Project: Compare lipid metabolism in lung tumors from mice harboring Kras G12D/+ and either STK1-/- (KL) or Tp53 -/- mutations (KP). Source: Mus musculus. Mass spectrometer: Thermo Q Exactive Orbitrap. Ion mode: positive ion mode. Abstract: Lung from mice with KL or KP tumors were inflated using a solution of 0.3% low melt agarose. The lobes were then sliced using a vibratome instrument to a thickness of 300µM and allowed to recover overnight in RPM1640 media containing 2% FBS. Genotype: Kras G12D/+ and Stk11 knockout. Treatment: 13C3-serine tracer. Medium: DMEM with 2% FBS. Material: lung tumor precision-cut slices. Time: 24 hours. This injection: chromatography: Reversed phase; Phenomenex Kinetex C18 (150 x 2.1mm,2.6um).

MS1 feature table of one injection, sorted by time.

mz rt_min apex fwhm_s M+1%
803.635 13.14 3.3e6 10 -
533.493 13.14 2.1e6 7 28
752.676 13.14 8.4e5 13 -
1021.805 13.14 7.3e5 10 -
985.899 13.14 7.0e5 20 -
1024.758 13.14 6.7e5 7 -
1276.354 13.15 2.8e6 12 103
1279.353 13.15 2.5e6 9 -
770.604 13.15 1.4e6 9 -
587.549 13.15 1.3e6 8 -
758.614 13.15 1.1e6 6 -
993.761 13.15 9.2e5 9 -
975.755 13.15 9.0e5 4 -
724.572 13.15 8.8e5 11 -
601.486 13.15 6.2e5 6 -
872.616 13.16 1.3e6 5 -
784.584 13.16 1.1e6 8 -
1342.902 13.16 9.3e5 6 55
802.632 13.17 5.9e6 9 -
673.591 13.17 6.7e5 11 -
837.671 13.18 1.1e6 4 -
804.638 13.18 8.7e5 8 -
914.663 13.19 3.0e6 7 66
672.556 13.19 1.4e6 7 47
792.593 13.19 7.1e5 13 -
825.684 13.20 5.6e6 6 65
722.681 13.20 4.5e6 17 -
1278.353 13.20 2.7e6 12 -
802.573 13.20 2.2e6 7 47
1098.774 13.20 2.0e6 5 68
960.734 13.20 2.0e6 4 52
681.485 13.20 1.7e6 6 54
670.561 13.20 1.6e6 7 -
1000.759 13.20 1.2e6 8 72
696.577 13.20 6.8e5 9 -
916.832 13.20 6.5e5 17 -
589.555 13.20 6.1e5 8 -
772.621 13.20 6.4e6 8 51
806.603 13.20 2.8e6 7 -
620.597 13.20 2.2e6 5 60
640.530 13.20 1.1e6 5 45
827.662 13.20 1.1e6 7 -
715.527 13.20 6.9e5 13 -
830.614 13.20 6.8e5 6 -
902.758 13.20 6.3e5 14 -
710.572 13.21 6.8e6 13 54
698.255 13.21 3.9e6 5 56
664.624 13.21 3.6e6 6 49
984.896 13.21 8.8e5 10 -
708.545 13.21 8.3e5 17 -
666.545 13.22 2.1e6 5 49
806.647 13.22 1.8e6 4 43
875.779 13.22 1.3e6 8 -
768.599 13.22 1.0e6 6 -
938.793 13.22 7.1e5 7 74
602.565 13.22 6.9e5 3 -
852.743 13.22 6.0e5 8 -
702.588 13.23 3.6e6 8 59
723.684 13.23 2.4e6 18 -
1136.803 13.23 2.0e6 6 71
613.519 13.23 1.7e6 12 54
608.527 13.23 1.6e6 4 -
583.508 13.23 1.4e6 5 33
938.853 13.23 8.2e5 23 -
695.574 13.23 7.0e5 16 -
598.540 13.24 6.5e6 6 43
956.864 13.24 5.9e6 22 82
1074.773 13.24 4.7e6 6 95
848.616 13.24 3.9e6 5 48
959.874 13.24 3.9e6 13 -
766.655 13.24 3.8e6 4 60
997.805 13.24 2.5e6 10 50
716.603 13.24 2.2e6 6 56
955.852 13.24 2.2e6 23 -
745.622 13.24 1.8e6 5 41
951.741 13.24 1.8e6 7 61
626.572 13.24 1.5e6 7 35
868.724 13.24 1.4e6 20 -
877.726 13.24 1.0e6 5 -
622.488 13.24 1.0e6 4 -
884.770 13.24 1.0e6 17 -
914.845 13.24 9.8e5 22 -
820.739 13.24 9.6e5 27 -
684.576 13.24 9.4e5 5 -
721.558 13.24 8.5e5 9 -
582.582 13.24 7.4e5 3 -
950.800 13.24 7.4e5 9 -
962.884 13.24 6.9e5 16 -
740.676 13.24 6.4e5 9 -
1002.759 13.24 6.3e5 8 -
1039.737 13.24 6.2e5 3 -
883.833 13.24 5.9e5 9 -
890.663 13.25 5.8e6 6 55
732.591 13.25 3.8e6 5 43
846.636 13.25 2.8e6 6 47
775.668 13.25 2.4e6 6 69
657.485 13.25 2.0e6 4 50
944.754 13.25 9.8e5 5 48
724.697 13.25 9.0e5 13 -
604.602 13.25 8.5e5 4 -
632.597 13.25 8.3e5 6 -
614.587 13.25 7.3e5 4 -
826.571 13.25 7.2e5 5 -
518.369 13.25 6.8e5 20 -
584.588 13.25 6.2e5 4 -
682.634 13.26 9.7e5 5 -
691.528 13.26 9.6e5 6 -
780.554 13.26 8.3e5 4 -
916.724 13.26 8.2e5 8 61
926.780 13.26 8.1e5 7 77
594.546 13.26 6.8e5 4 -
782.607 13.27 5.3e6 5 55
917.699 13.27 2.3e6 6 -
540.535 13.27 1.2e6 4 37
833.664 13.27 6.0e5 8 -
878.729 13.27 5.8e5 9 -
718.610 13.27 1.3e6 6 56
1592.254 13.27 6.3e5 3 -
792.670 13.28 4.8e6 5 56
1574.330 13.28 2.4e6 4 87
1051.778 13.28 1.1e6 11 -
648.629 13.28 7.2e5 4 -
631.622 13.28 7.0e5 3 -
801.685 13.29 4.2e6 5 54
669.545 13.29 2.2e6 8 49
850.668 13.29 2.1e6 7 66
832.661 13.29 1.1e6 8 -
1521.227 13.29 7.9e5 4 92
828.647 13.29 7.1e5 6 -
651.534 13.30 1.0e6 11 -
819.648 13.30 8.2e5 3 -
725.701 13.30 6.1e5 11 -
630.545 13.31 3.9e6 7 -
630.618 13.31 1.1e6 4 -
668.560 13.31 8.9e5 6 47
830.606 13.32 2.0e6 6 -
1050.774 13.32 1.3e6 7 -
737.591 13.32 6.0e5 5 -
1593.267 13.33 1.6e6 6 -
1649.347 13.33 1.2e6 6 51
799.640 13.33 6.6e5 5 -
631.548 13.34 1.8e6 6 -
1547.245 13.34 1.8e6 6 83
1595.276 13.34 9.2e5 5 -
1624.347 13.34 7.5e5 4 91
1573.259 13.34 6.5e5 8 113
594.581 13.34 4.5e6 6 35
782.597 13.34 1.8e6 4 -
831.607 13.34 1.1e6 9 -
1635.418 13.34 9.7e5 6 120
869.725 13.34 9.4e5 13 -
821.735 13.34 8.1e5 12 -
1546.235 13.34 6.6e5 5 -
576.571 13.35 4.2e6 6 49
1026.774 13.35 1.7e6 6 58
1100.789 13.35 7.7e5 9 -
833.157 13.35 7.4e5 7 -
824.746 13.36 4.5e6 8 19
798.640 13.36 1.3e6 8 -
1594.270 13.36 1.1e6 6 -
552.571 13.36 1.1e6 5 -
1231.515 13.36 8.9e5 4 -
851.640 13.37 2.5e6 15 67
849.656 13.37 2.5e6 8 -
1648.343 13.37 1.1e6 4 -
728.603 13.37 1.1e6 12 -
1545.229 13.37 9.6e5 3 -
1638.348 13.37 7.6e5 4 -
575.430 13.37 6.3e5 3 -
1243.010 13.37 6.2e5 6 -
618.545 13.38 6.7e6 6 -
812.617 13.38 7.6e5 4 -
542.514 13.38 7.3e5 7 -
736.589 13.38 5.8e5 4 -
844.722 13.39 1.1e6 6 52
525.487 13.39 9.4e5 5 -
1603.306 13.39 7.8e5 8 88
848.651 13.40 4.3e6 9 -
824.614 13.40 3.1e6 6 55
840.649 13.40 8.5e5 6 -
869.674 13.40 7.4e5 3 -
799.640 13.40 6.5e5 8 -
978.759 13.40 5.9e5 12 -
619.548 13.40 3.0e6 7 -
756.589 13.40 3.0e6 14 52
749.626 13.40 7.2e5 6 -
918.704 13.41 1.8e6 14 32
608.624 13.41 1.5e6 6 -
742.620 13.41 1.0e6 6 -
794.643 13.41 9.8e5 7 -
750.588 13.41 6.6e5 12 -
648.556 13.42 2.3e6 5 33
649.623 13.42 1.7e6 6 34
648.619 13.42 1.2e6 6 -
926.759 13.42 8.2e5 13 -
769.558 13.42 7.1e5 19 -
879.745 13.42 6.9e5 4 -
594.545 13.43 2.0e6 6 -
626.635 13.43 1.6e6 7 -
744.633 13.43 7.5e5 8 -
926.780 13.43 6.6e5 10 -
888.646 13.43 6.3e5 5 -
778.575 13.43 6.0e5 10 -
806.607 13.44 6.2e6 7 40
867.666 13.44 6.2e6 7 29
778.691 13.44 1.7e6 14 53
647.616 13.44 1.1e6 4 -
929.834 13.44 6.1e5 5 -
874.669 13.45 2.7e6 6 64
774.601 13.45 2.5e6 7 58
646.598 13.45 2.3e6 4 -
611.561 13.45 2.1e6 4 29
651.553 13.45 2.1e6 3 36
967.715 13.45 9.6e5 10 -
962.884 13.45 8.2e5 19 -
918.738 13.45 6.9e5 7 -
958.786 13.45 6.1e5 11 -
1155.048 13.46 4.4e6 3 78
624.556 13.46 3.1e6 6 59
960.877 13.46 2.4e6 16 -
589.519 13.46 2.1e6 7 40
748.528 13.46 1.2e6 14 -
595.549 13.46 9.3e5 7 -
802.660 13.46 9.1e5 10 -
938.793 13.46 9.0e5 14 -
1404.172 13.46 8.3e5 7 81
852.743 13.46 7.1e5 13 -
667.482 13.46 5.9e5 5 -
782.607 13.47 3.5e6 6 71
1138.820 13.47 7.3e5 6 -
974.807 13.47 6.2e5 7 -
889.840 13.47 1.6e6 37 -
758.605 13.47 1.1e6 6 55
647.601 13.47 8.2e5 4 -
644.551 13.48 4.5e6 5 -
961.881 13.48 1.8e6 16 -
600.519 13.48 1.3e6 6 -
927.764 13.48 7.7e5 13 -
691.527 13.48 7.4e5 7 -
846.635 13.48 6.0e5 9 -
825.656 13.49 5.8e6 8 27
786.682 13.49 2.9e6 6 60
1117.993 13.49 1.6e6 5 67
550.491 13.49 1.2e6 10 -
620.561 13.49 9.5e5 6 -
600.555 13.49 7.4e5 7 -
754.618 13.49 6.3e5 14 -
788.689 13.50 3.8e6 5 -
645.544 13.50 2.8e6 6 -
730.351 13.50 1.5e6 4 -
985.900 13.50 7.7e5 12 -
520.509 13.50 6.6e5 12 -
917.700 13.51 3.0e6 14 -
909.773 13.51 2.6e6 19 -
1050.774 13.51 1.9e6 5 70
565.458 13.51 9.4e5 3 -
956.740 13.52 1.7e6 4 -
820.739 13.52 6.8e5 14 -
578.587 13.52 6.7e5 6 -
632.634 13.52 6.3e5 5 -
696.577 13.52 6.2e5 6 -
800.653 13.54 4.7e6 13 49
859.757 13.54 3.3e6 15 33
830.708 13.54 2.0e6 6 48
996.733 13.54 1.4e6 5 68
573.486 13.54 7.7e5 7 -
850.668 13.54 6.4e6 8 57
908.769 13.54 3.7e6 16 -
568.530 13.54 3.6e6 6 32
842.711 13.54 2.1e6 8 -
910.776 13.54 1.0e6 6 -
957.742 13.54 9.2e5 6 -
712.608 13.54 9.0e5 17 -
984.895 13.54 8.4e5 36 -
604.538 13.54 8.3e5 5 -
866.723 13.54 6.2e5 9 -
579.582 13.54 6.0e5 6 -
800.617 13.55 3.4e6 6 54
712.572 13.55 2.8e6 9 43
650.644 13.55 8.3e5 7 60
795.646 13.55 6.5e5 6 -
1006.879 13.55 6.0e5 5 85
917.836 13.55 5.9e5 6 -
744.599 13.56 2.6e6 7 -
980.861 13.56 6.3e5 6 -
919.705 13.56 6.3e5 8 -
717.527 13.56 6.1e5 6 -
812.697 13.57 3.3e6 5 -
833.711 13.57 3.3e6 6 53
663.474 13.57 2.8e6 5 48
712.587 13.57 2.6e6 12 -
848.616 13.57 1.9e6 5 58
861.681 13.57 1.8e6 7 62
674.572 13.57 8.8e5 9 57
791.562 13.57 6.7e5 8 -
798.682 13.58 2.9e6 6 44
632.561 13.58 2.3e6 8 -
787.606 13.58 1.5e6 15 -
654.545 13.58 1.4e6 6 65
780.671 13.58 8.9e5 5 -
1186.019 13.58 8.7e5 5 58
793.614 13.58 8.3e5 5 -
725.531 13.58 7.5e5 35 -
607.509 13.58 6.3e5 7 -
770.650 13.58 6.2e5 3 -
745.602 13.59 1.3e6 8 -
978.849 13.59 7.3e5 29 -
533.472 13.59 6.2e5 5 -
749.553 13.59 6.1e5 4 -
759.636 13.59 6.0e5 5 -
836.542 13.60 8.1e5 8 -
714.578 13.60 6.4e5 2 -
597.601 13.61 4.0e6 6 -
835.238 13.61 3.0e6 5 55
756.552 13.61 1.8e6 30 -
713.591 13.61 1.5e6 14 -
615.535 13.61 1.2e6 9 -
915.727 13.61 1.2e6 14 64
633.565 13.61 1.1e6 8 -
764.522 13.61 1.1e6 6 65
918.849 13.61 1.1e6 32 -
986.757 13.61 1.0e6 7 62
1244.040 13.61 1.0e6 4 70
650.571 13.61 7.2e5 7 -
611.595 13.61 6.9e5 4 -
1011.915 13.61 6.9e5 8 -
598.604 13.61 6.2e6 6 42
633.485 13.61 3.0e6 6 56
864.708 13.61 2.5e6 10 -
1212.034 13.61 2.3e6 5 85
684.568 13.61 2.2e6 6 61
1263.118 13.61 2.1e6 4 84
1026.773 13.61 1.8e6 4 39
1314.201 13.61 1.7e6 4 69
878.759 13.61 1.6e6 16 -
1292.220 13.61 9.2e5 5 113
778.619 13.61 6.8e5 15 -
829.652 13.61 6.7e5 3 -
596.598 13.62 6.0e6 5 -
890.663 13.62 5.6e6 6 57
705.661 13.62 1.6e6 6 46
1296.127 13.62 9.1e5 9 -
821.665 13.62 9.1e5 6 -
916.833 13.62 8.1e5 18 -
773.653 13.62 6.2e5 5 -
667.527 13.63 2.6e6 6 -
671.604 13.63 1.1e6 5 -
919.848 13.63 1.0e6 17 -
884.806 13.63 9.4e5 17 -
1170.024 13.63 5.9e5 4 -
1076.789 13.64 3.4e6 5 59
668.531 13.64 1.8e6 4 -
610.592 13.64 1.4e6 7 -
640.624 13.65 2.0e6 5 48
626.535 13.65 1.8e6 5 -
804.781 13.65 6.1e5 9 -
1002.774 13.66 4.3e6 5 64
996.801 13.66 3.9e6 37 68
826.668 13.66 3.7e6 9 51
914.723 13.66 1.7e6 11 -
865.711 13.66 1.6e6 9 -
874.632 13.66 1.6e6 6 68
879.762 13.66 1.5e6 10 35
671.551 13.66 1.1e6 4 -
967.737 13.66 9.2e5 5 -
1631.394 13.66 8.8e5 5 75
900.684 13.66 8.7e5 4 -
963.886 13.66 8.0e5 14 -
885.810 13.66 8.0e5 5 -
839.638 13.66 6.3e5 10 -
838.685 13.67 6.8e6 8 -
825.620 13.67 2.1e6 8 37
639.476 13.67 1.1e6 7 -
950.799 13.67 9.6e5 12 -
707.501 13.67 9.4e5 5 -
1616.376 13.67 7.4e5 3 96
1628.375 13.67 6.4e5 4 -
853.656 13.67 6.0e5 7 -
669.545 13.68 6.9e6 6 -
509.472 13.68 8.8e5 10 -
651.534 13.68 4.1e6 4 40
631.548 13.68 1.2e6 6 -
583.509 13.68 9.9e5 14 -
789.621 13.68 9.9e5 19 -
659.579 13.68 7.9e5 6 -
824.616 13.69 4.1e6 6 -
804.693 13.69 2.9e6 7 -
700.550 13.69 2.0e6 8 59
600.556 13.69 1.4e6 7 -
740.523 13.69 1.3e6 8 -
722.593 13.69 1.1e6 6 -
557.456 13.69 1.0e6 3 -
840.647 13.69 7.3e5 5 -
864.646 13.69 6.9e5 18 -
823.666 13.70 6.0e6 7 45
691.527 13.70 4.8e6 6 60
670.548 13.70 4.0e6 5 -
624.620 13.70 3.6e6 6 31
839.687 13.70 3.4e6 6 -
739.590 13.70 9.3e5 7 -
